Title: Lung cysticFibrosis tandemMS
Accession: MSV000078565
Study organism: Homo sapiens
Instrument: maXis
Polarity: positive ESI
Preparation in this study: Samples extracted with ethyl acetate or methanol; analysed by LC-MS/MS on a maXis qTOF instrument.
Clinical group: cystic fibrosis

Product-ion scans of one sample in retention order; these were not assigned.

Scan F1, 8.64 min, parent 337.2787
BIG PEAKS [25-100%] | 133.0869 149.0272 151.1061 173.1260 189.1226 198.1917 198.9823 223.0606 224.9007 224.9961 263.8215 276.9650 281.8868 289.8959 301.2094 310.1343 313.8768 315.0869 321.3115 323.3867 325.7020 334.7690 335.1586 335.2346 335.2490

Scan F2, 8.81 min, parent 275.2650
BIG PEAKS [25-100%] | 257.2465
MID-SIZE PEAKS [5-25%] | 103.0745 109.1024 115.9734 117.0923 129.0646 160.9809 169.0691 177.1330 189.0159 189.0624 213.2266 215.8696 223.1676 230.1552 235.0523 242.0951 246.0455 258.2449 259.1601 273.0653 273.1671

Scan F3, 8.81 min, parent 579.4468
BIG PEAKS [25-100%] | 301.2114 302.2153
MID-SIZE PEAKS [5-25%] | 170.8457 184.0739 204.1454 205.0475 248.0686 253.0631 301.0886 301.1596 315.1400 321.1475 321.2224 327.2209 389.1904 397.3690 427.2659 450.7782 493.2377 497.3864 524.2685 525.3851 531.2061 535.7690 556.3443 576.4039 577.3608 577.4554

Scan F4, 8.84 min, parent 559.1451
BIG PEAKS [25-100%] | 301.2123 302.2163
MID-SIZE PEAKS [5-25%] | 173.0737 184.8894 193.0635 209.0322 223.0636 224.0601 226.1196 228.0383 231.0854 245.7366 247.0701 253.0694 273.9010 286.0135 287.0137 303.0560 303.2257 331.2149 365.1953 372.0955 373.0981 418.9506 480.8914 493.2200 507.4912 520.8666

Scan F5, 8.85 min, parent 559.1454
BIG PEAKS [25-100%] | 131.0794 173.1077 287.0171 301.2166 302.2138
MID-SIZE PEAKS [5-25%] | 151.8799 207.1897 215.0724 225.0523 227.0405 295.1529 301.0575 310.7233 312.3737 317.9610 351.2340 356.0677 357.1084 358.3878 372.1031 374.0997 444.1039 444.6575 513.9791 516.1599 529.3690 556.4100 556.7339

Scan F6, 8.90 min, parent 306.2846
BIG PEAKS [25-100%] | 169.9006 244.8892 263.1145 263.8928 304.2977
MID-SIZE PEAKS [5-25%] | 131.8825 158.9737 160.9709 165.1269 175.1450 210.0172 210.1238 233.9100 238.8159 275.0449 276.0488 277.0314 285.0288 304.2592

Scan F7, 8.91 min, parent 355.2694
BIG PEAKS [25-100%] | 133.0915 142.0555 145.1021 149.9614 150.0905 164.0829 177.0723 178.9302 183.9979 201.1633 214.1544 217.0991 219.1147 224.1019 278.2612 284.2853 286.7881 305.8680 308.1338 311.1654 314.2049 331.2260 331.7512 333.0642 333.3148 336.8436 341.8645 353.2680

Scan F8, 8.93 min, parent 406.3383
BIG PEAKS [25-100%] | 104.9227 108.8573 123.0961 161.1299 162.9381 207.1754 228.0594 250.0939 250.1776 275.0679 284.1292 284.2903 332.1425 351.2975 360.3213 361.3180 364.1886 385.1740 386.2563 386.3345
MID-SIZE PEAKS [5-25%] | 138.0531 141.0188 292.1087 306.2716 316.1792 338.7815 371.2288 386.1820

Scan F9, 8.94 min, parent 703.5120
BIG PEAKS [25-100%] | 371.2251 389.2376
MID-SIZE PEAKS [5-25%] | 127.1237 157.8162 184.0773 212.0691 263.1660 267.1734 282.1742 306.6861 335.2170 354.3430 362.3419 365.3028 366.3216 372.2260 373.2385 377.2403 386.2016 390.1487 390.2382 391.2498 499.2429 536.4048 548.1581 592.3854 622.0176 699.3976

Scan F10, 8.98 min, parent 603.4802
BIG PEAKS [25-100%] | 321.2070 339.2190 357.2296
MID-SIZE PEAKS [5-25%] | 166.0022 197.1540 197.7662 236.7390 260.1924 273.9570 275.0909 277.8995 296.1176 322.2069 324.8015 337.2087 339.2864 340.2273 341.2261 342.1245 342.2417 358.2457 380.2506 473.3390 543.3376 565.1302 566.5310 601.3624 601.5059

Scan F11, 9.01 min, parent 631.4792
BIG PEAKS [25-100%] | 327.2263
MID-SIZE PEAKS [5-25%] | 328.2316 351.2307 628.4011
SMALL PEAKS [0-5%] | 95.0856 112.0794 123.0916 214.1425 243.8937 271.1880 293.1737 301.1471 305.2313 327.1253 328.0363 349.2190 351.1636 357.1684 422.6806 425.4500 464.2072 525.3438 562.0884 569.3517 574.4043 589.4984 606.2360 629.2925

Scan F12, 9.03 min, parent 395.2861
BIG PEAKS [25-100%] | 151.9902 161.9872 162.2024 177.0192 227.0270 228.2667 238.0570 240.0965 249.2671 252.0293 252.0767 268.3030 275.0678 294.7327 327.2247 328.2310 329.2410 335.2461 336.1734 339.1714 352.4170 354.1814 357.1931 372.1919 373.1998 375.8718 392.3250 393.2065

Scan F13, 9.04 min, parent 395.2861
BIG PEAKS [25-100%] | 98.1045 111.1295 115.9606 117.0514 120.0319 184.0200 289.8486 313.2746 313.6973 327.2262 336.1776 337.1803 339.1789 349.8522 355.1825 358.1168 363.9836 371.1964 391.3228 391.3757 392.3184 393.0068 393.0976 393.2115 393.3190
MID-SIZE PEAKS [5-25%] | 321.2163 330.1478 365.1764

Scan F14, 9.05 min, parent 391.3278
BIG PEAKS [25-100%] | 120.9928 139.9907 147.0521 173.0607 202.2341 211.0274 212.9798 221.2637 223.0815 228.1075 275.8141 277.0677 324.2476 325.2033 327.2244 331.1752 331.2549 341.2504 349.1084 355.2762 356.2781 363.2287 364.2494 373.2998 389.1120 389.1682 389.2784 389.7676

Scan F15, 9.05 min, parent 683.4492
BIG PEAKS [25-100%] | 133.1030 235.0951 247.8808 265.1417 276.0785 311.8536 327.2353 327.9464 371.2184 373.1692 374.7581 375.3321 376.3658 377.2231 380.4292 384.7525 392.2500 429.2422 590.9240 594.0378 625.4540 647.4180 668.8223 679.4300 681.3712 681.9026

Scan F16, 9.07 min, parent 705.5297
BIG PEAKS [25-100%] | 133.0869 176.1494 184.0723 186.0780 226.8861 226.9503 266.1241 279.0614 327.2190 331.1642 332.2979 345.1829 358.1919 366.8814 367.2130 394.2658 395.2728 395.3173 397.2792 402.2618 430.9161 456.3029 475.4058 566.8340 566.8788 597.2858 600.4016 701.4653

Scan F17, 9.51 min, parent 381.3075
BIG PEAKS [25-100%] | 164.8712 190.1362 195.0366 278.1647 340.2219 341.2390 353.2502 359.1790 365.3701 369.3586 378.8164 379.2612

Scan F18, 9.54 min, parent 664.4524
BIG PEAKS [25-100%] | 146.9845 226.9490 303.2222 304.8387 306.1392 333.2892 369.3460 386.7608 416.8642 419.2234 458.9117 498.9183 510.8671 512.8205 525.1570 577.7136 594.8136 623.2784 628.9185 631.4155 653.6693 654.4833 660.6409 660.9272 661.4492 661.9554 662.4485 662.6367

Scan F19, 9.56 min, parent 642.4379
BIG PEAKS [25-100%] | 631.4351 639.4048 639.9530 640.4097 640.4462
MID-SIZE PEAKS [5-25%] | 101.9385 173.0763 199.0918 210.1086 244.9234 291.7144 314.2471 319.7907 336.7668 375.2203 384.1790 385.2092 437.1842 442.8346 442.8723 505.2843 505.7853 514.5792 542.0038 569.2952 573.2562 577.2166 640.9364

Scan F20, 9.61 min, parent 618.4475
BIG PEAKS [25-100%] | 132.9400 133.0838 155.1012 158.9653 173.0760 334.1868 337.2012 377.2344 380.7783 381.3181 399.0838 406.3178 424.8675 438.9077 458.9840 459.1716 469.1453 484.2784 513.3656 524.0359 576.1746 609.4216 609.9146 615.3380 615.9539 616.3342 616.4626 616.5120

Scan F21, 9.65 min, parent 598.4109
BIG PEAKS [25-100%] | 551.4283 595.3840 595.9199 596.3795
MID-SIZE PEAKS [5-25%] | 133.0869 187.0627 232.1213 241.0964 358.2863 362.9331 380.2741 395.9229 429.2341 429.3784 461.2719 480.3466 482.2626 543.3805 544.2573 563.3348 565.7645 567.2892 579.8533 587.9102 595.4692 596.0616 596.2994 596.9022

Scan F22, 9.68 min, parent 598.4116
BIG PEAKS [25-100%] | 587.4080 595.3837 595.9141 596.4194
MID-SIZE PEAKS [5-25%] | 133.0823 157.1371 188.1007 216.9231 221.1364 226.9552 242.9223 254.1498 310.2079 427.4180 435.1855 464.1388 521.1391 532.0684 539.2744 553.9349 560.3918 565.8919 569.3140 570.3303 573.0131 577.4921 596.4965 596.5956

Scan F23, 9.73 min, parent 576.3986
BIG PEAKS [25-100%] | 177.1146 178.9941 226.9522 232.1304 295.1189 305.1625 319.2005 336.7560 357.2439 364.2381 373.2077 376.8794 439.2435 449.8075 455.1905 473.2744 475.2066 506.8509 507.0704 513.2985 543.3851 565.3954 566.8771 573.2706 573.3367 573.9156 574.3398 574.4035

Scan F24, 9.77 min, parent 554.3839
BIG PEAKS [25-100%] | 143.0317 158.9647 161.1147 194.1071 209.0235 210.1093 320.1856 341.3211 414.7912 417.2467 420.8781 435.6795 492.8004 512.2395 526.2883 528.9846 543.3796 543.8820 544.3885 544.5216 546.4266 551.2178 551.3502 551.6329 551.8895 552.3466 552.3911 552.8445

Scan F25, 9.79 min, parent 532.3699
BIG PEAKS [25-100%] | 144.0781 172.8382 177.1118 180.1003 193.1160 223.1527 255.2515 261.1343 262.2501 280.2990 314.7480 329.2409 329.2734 336.2703 336.7557 395.2223 398.8455 447.1107 486.2462 499.3493 521.3590 525.9414 529.3173 529.3551 529.4239 529.8768 530.2986 530.3743

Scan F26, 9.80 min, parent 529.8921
BIG PEAKS [25-100%] | 133.0836 166.0868 177.1102 232.1332 247.2076 254.1497 273.1606 336.7630 360.2468 371.1847 378.2243 384.7445 389.3629 391.1905 392.7660 395.2262 395.7287 404.1593 464.1344 473.4254 477.9423 500.2522 510.3725 521.3773 521.9250 522.3683 522.8781 527.3904

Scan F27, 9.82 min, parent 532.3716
BIG PEAKS [25-100%] | 124.0825 166.0919 210.1239 232.1255 242.9223 255.2738 298.1649 319.3425 329.2354 333.1512 363.1545 371.8021 375.9065 378.2398 395.7307 396.2315 447.0519 465.2137 466.2413 483.3508 499.3850 516.4175 516.8470 521.3679 525.2938 529.3256 529.8130 530.3728

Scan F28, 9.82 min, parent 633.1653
BIG PEAKS [25-100%] | 179.0605 223.0637 225.0451 247.2108 249.9994 285.0320 299.0897 301.0629 329.2397 334.3142 335.2460 342.0261 371.0977 372.1038 373.0974 374.1018 378.0967 385.2169 387.2422 470.2622 500.5149 589.5221 592.8162 629.3775 630.4011 630.7158 631.4872 631.5811

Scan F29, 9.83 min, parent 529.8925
BIG PEAKS [25-100%] | 115.0368 155.1756 173.0867 177.1148 209.0235 231.0796 253.2689 277.1438 306.1601 311.3127 329.0316 329.2374 336.2668 373.1690 377.2500 384.2374 389.9875 395.2223 402.2897 423.2986 425.2614 452.6512 486.3559 521.3557 526.2883 527.1330 527.3923 528.2837

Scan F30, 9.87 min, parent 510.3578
BIG PEAKS [25-100%] | 171.1346 231.0616 237.2107 289.1614 329.1870 333.2167 360.2131 373.2098 377.8261 417.7422 438.2456 442.2987 471.3675 499.3542 499.8388 500.3642 503.6936 506.8508 507.3301 507.3973 507.8023 507.8611 508.2518 508.3697

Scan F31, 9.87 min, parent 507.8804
BIG PEAKS [25-100%] | 144.0734 177.1113 210.1123 225.0559 232.1303 249.1855 254.1459 256.0915 276.1578 285.2773 349.1827 358.2714 373.2076 373.7110 437.2313 437.4005 482.2582 497.3614 497.3910 497.8836 499.3507 499.8528 500.3638 504.8149 505.3162

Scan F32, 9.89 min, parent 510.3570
BIG PEAKS [25-100%] | 155.1732 166.0869 233.1772 239.9609 254.1467 260.9568 273.1707 289.0802 327.0680 327.1975 337.7643 338.2215 350.2915 370.8017 380.2973 416.3568 441.2912 452.1775 465.2567 466.2415 471.0997 471.3734 499.8566 507.3207 507.3287 507.8012 507.8705 508.3300

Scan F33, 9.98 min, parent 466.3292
BIG PEAKS [25-100%] | 141.1274 206.0828 364.0971 374.2187 463.2757 464.3000
MID-SIZE PEAKS [5-25%] | 107.9624 173.0788 199.0355 210.1207 255.2864 265.9517 299.0620 307.1603 329.1823 330.1367 373.2188 381.0888 381.9243 398.2297 402.7924 415.8045 424.3345 455.8396 464.4129 464.4429

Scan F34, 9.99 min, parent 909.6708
BIG PEAKS [25-100%] | 161.1020 191.2048 226.9481 238.9510 295.1186 329.2458 371.1232 431.2845 448.9972 465.2493 472.9362 503.2199 548.2089 556.0062 580.9503 621.5062 634.8820 658.5201 676.4581 697.5313 702.9410 777.2051 847.7669 854.5753 884.3749 904.6886 905.5800 907.6863

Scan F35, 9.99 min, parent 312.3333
BIG PEAKS [25-100%] | 102.0871 125.0928 144.0350 161.0945 214.0814 214.2182 215.2269 219.0879 220.8376 226.9549 228.2335 242.2447 247.0824 251.2749 255.8684 266.0395 274.8301 310.1342

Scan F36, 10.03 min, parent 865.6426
BIG PEAKS [25-100%] | 146.9773 197.9762 226.9509 240.8988 242.9240 294.9408 306.9022 345.2459 353.0448 362.9236 401.2093 430.9297 462.1139 462.8669 466.2158 498.9097 556.8749 579.8916 633.7476 640.4060 647.6409 695.5714 698.5075 741.9036 793.5359 794.5169 844.6254 862.9948

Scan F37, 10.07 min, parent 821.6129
BIG PEAKS [25-100%] | 133.0884 184.0721 185.0762 226.9532 227.9542 264.2742 274.9656 332.9625 362.9330 431.1816 469.7706 482.2494 487.3877 519.4103 523.2441 537.1792 548.9130 638.4814 644.5762 697.5165 726.1540 745.2669 766.6263 806.5588 809.5316 817.5412 819.4912 819.6331

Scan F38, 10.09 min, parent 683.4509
BIG PEAKS [25-100%] | 111.0394 155.8083 184.0654 200.0587 214.9703 235.1225 249.8863 255.9037 282.2745 296.9193 329.0931 340.3594 341.3570 343.2157 344.0455 344.3445 345.3604 346.2483 349.1530 352.9027 413.3542 495.4521 503.3230 543.6958 613.3404 615.3522 648.5372 681.5830

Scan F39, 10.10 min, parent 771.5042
BIG PEAKS [25-100%] | 146.9898 158.9579 184.0741 184.8841 205.0988 226.0688 226.9530 227.9512 251.1553 294.9377 336.9312 348.1649 362.9292 394.2541 410.2819 429.2917 430.9057 437.2591 500.9469 559.3047 566.8789 590.8950 626.5176 647.3573 685.3358 707.4535 757.5755 769.6591

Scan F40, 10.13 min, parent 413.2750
BIG PEAKS [25-100%] | 125.1307 157.0997 172.1118 189.0159 230.0344 234.0894 236.0720 245.7896 301.1483 302.1492 322.9468 324.1420 332.1931 342.2432 344.2409 368.1743 379.3433 394.7003 410.3614 410.7048 411.0435 411.3014

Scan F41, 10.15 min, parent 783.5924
BIG PEAKS [25-100%] | 393.2972 394.2997 413.2669
MID-SIZE PEAKS [5-25%] | 184.0735 301.1390 414.2681
SMALL PEAKS [0-5%] | 395.3018 415.2739

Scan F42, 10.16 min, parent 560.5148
BIG PEAKS [25-100%] | 170.0795 173.0764 184.8922 280.2592 413.2617 414.2768 488.2576 558.3451
MID-SIZE PEAKS [5-25%] | 104.1416 145.9107 184.0788 252.0704 253.8771 264.2677 357.8945 377.1341 410.8460 411.2736 494.4225 502.4663 504.9443 546.2778 551.6196 552.0776 557.3953 557.7999 558.3780 558.5566

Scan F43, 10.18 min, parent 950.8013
BIG PEAKS [25-100%] | 413.2658 560.5007 561.5027
MID-SIZE PEAKS [5-25%] | 414.2662 562.5097
SMALL PEAKS [0-5%] | 146.9797 361.2369 560.3495 947.6010

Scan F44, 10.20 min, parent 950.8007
BIG PEAKS [25-100%] | 413.2647 560.5000 561.5015
MID-SIZE PEAKS [5-25%] | 184.0734 247.7930 359.3602 394.4595 414.2678 416.2837 418.9547 440.3805 536.1790 559.8176 560.7010 562.1830 562.5058 563.4999 616.4086 616.4531 712.9141 734.8325 873.3290
SMALL PEAKS [0-5%] | 265.9619 559.4128 559.4645 562.7822 785.5363 812.8172

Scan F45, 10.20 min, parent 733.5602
BIG PEAKS [25-100%] | 128.9652 146.9821 184.0728 226.9611 253.1740 266.9718 316.2782 341.1658 366.0056 366.1312 378.1896 413.2651 419.9245 427.3729 430.9172 459.8945 513.6183 530.8624 560.5043 582.8655 661.7204 669.4192 670.5314 674.1580 683.9822 729.4579 729.5725 731.4127

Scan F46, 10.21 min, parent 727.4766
BIG PEAKS [25-100%] | 184.0732 198.0489 203.1801 364.2593 447.1193 537.9264 560.4993 724.5092
MID-SIZE PEAKS [5-25%] | 117.0945 129.9907 183.1703 200.0980 201.0419 205.1843 210.1958 259.1024 269.2227 361.2219 361.2679 385.3654 403.2481 461.1649 616.5272 661.4543 666.4627 718.5826 724.4754 725.3929

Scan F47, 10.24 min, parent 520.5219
BIG PEAKS [25-100%] | 264.2682 282.2770
MID-SIZE PEAKS [5-25%] | 96.0931 104.9491 133.0867 135.1465 158.9621 200.1259 236.2431 253.2750 256.2631 265.2687 268.2668 301.2885 336.1570 380.7043 413.2566 423.1590 433.2740 438.0992 463.7998 475.7959 485.7986 490.4861 502.4947 503.5037 517.2227 518.3728

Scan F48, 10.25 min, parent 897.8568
BIG PEAKS [25-100%] | 560.5018 561.5001
MID-SIZE PEAKS [5-25%] | 158.9665 226.9530 360.3410
SMALL PEAKS [0-5%] | 147.0519 158.9452 242.9252 258.9805 265.9530 268.9614 306.0102 309.8889 329.2371 362.8302 362.9302 364.9212 365.0387 478.3335 535.1424 560.2422 606.1622 636.3737 691.4158 832.1127 855.0170 895.5024 895.7347

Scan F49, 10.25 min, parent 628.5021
BIG PEAKS [25-100%] | 560.4984 561.5040
MID-SIZE PEAKS [5-25%] | 120.9883 223.1288 232.9097 255.7824 264.2771 265.9551 275.1203 281.1889 304.2517 306.8983 312.9081 352.2336 420.8744 425.3965 495.8785 533.3491 559.6945 560.4448 593.3147 595.8664 597.1589 597.3582 601.3569 625.3807 626.3610 626.9188

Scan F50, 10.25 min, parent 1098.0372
BIG PEAKS [25-100%] | 560.4984 561.5016
MID-SIZE PEAKS [5-25%] | 226.9537 288.9209 352.9007 359.8653 417.8799 418.8932 420.9030 422.8849 430.9146 442.9052 452.8117 456.8339 469.9339 489.8802 507.3115 526.5891 546.2262 558.3868 562.5037 564.9027 577.2062 779.5528 782.4493 825.8462 961.7433 1034.4706

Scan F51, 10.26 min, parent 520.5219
BIG PEAKS [25-100%] | 264.2678 265.2729
MID-SIZE PEAKS [5-25%] | 149.0612 166.0894 185.8971 223.0636 236.2321 239.1449 244.2357 244.8237 250.2448 252.2671 263.2015 266.2734 282.2826 283.2832 384.2764 385.1466 417.2543 433.2744 451.0781 485.8040 490.3171 496.2955 502.4930 503.5051 517.3619 518.5038
